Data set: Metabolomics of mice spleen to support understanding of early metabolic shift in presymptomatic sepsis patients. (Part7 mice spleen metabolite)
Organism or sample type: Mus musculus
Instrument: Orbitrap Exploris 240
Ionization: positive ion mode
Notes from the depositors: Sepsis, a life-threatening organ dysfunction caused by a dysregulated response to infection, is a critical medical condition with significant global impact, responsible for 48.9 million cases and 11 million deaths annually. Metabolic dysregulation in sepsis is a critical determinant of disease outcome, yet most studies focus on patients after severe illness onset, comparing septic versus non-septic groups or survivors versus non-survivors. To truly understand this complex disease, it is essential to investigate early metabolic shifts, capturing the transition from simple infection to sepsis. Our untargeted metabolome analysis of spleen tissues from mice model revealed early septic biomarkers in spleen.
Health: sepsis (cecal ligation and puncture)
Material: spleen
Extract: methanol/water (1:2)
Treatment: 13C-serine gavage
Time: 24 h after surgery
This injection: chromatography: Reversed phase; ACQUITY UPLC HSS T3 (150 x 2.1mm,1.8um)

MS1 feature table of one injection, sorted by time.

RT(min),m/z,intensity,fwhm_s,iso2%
4.69,332.193,3.9e5,3,-
4.69,697.789,3.2e5,3,-
4.70,335.177,2.6e6,2,-
4.70,265.085,1.3e6,3,-
4.70,598.310,7.2e5,3,-
4.70,204.087,4.2e5,3,-
4.70,669.346,3.3e5,4,-
4.70,317.182,2.9e5,3,-
4.71,222.656,8.4e5,3,-
4.71,344.062,8.2e5,3,-
4.71,406.220,7.3e5,3,-
4.71,265.687,6.4e5,3,-
4.71,303.166,5.6e5,3,-
4.71,530.366,4.4e5,3,-
4.71,203.613,4.0e5,3,-
4.72,795.447,2.4e6,3,-
4.72,359.240,9.0e5,3,-
4.72,568.976,8.7e5,2,-
4.72,398.228,6.9e5,3,-
4.72,642.151,6.8e5,3,-
4.72,706.365,5.6e5,3,-
4.72,696.024,5.6e5,3,-
4.72,548.607,5.5e5,3,-
4.72,642.242,5.4e5,4,-
4.72,398.478,5.2e5,3,-
4.72,124.052,4.7e5,3,-
4.72,869.528,4.6e5,3,-
4.72,200.074,4.3e5,4,-
4.72,569.645,4.2e5,2,-
4.72,695.423,4.1e5,3,-
4.72,653.793,3.5e5,4,-
4.72,642.059,3.5e5,3,-
4.72,784.516,3.1e5,5,-
4.72,670.180,2.7e5,5,-
4.73,695.824,7.6e5,3,-
4.73,695.623,7.0e5,3,-
4.73,642.333,6.0e5,3,-
4.73,580.021,5.5e5,3,-
4.73,272.160,5.3e5,3,-
4.73,311.623,5.1e5,3,-
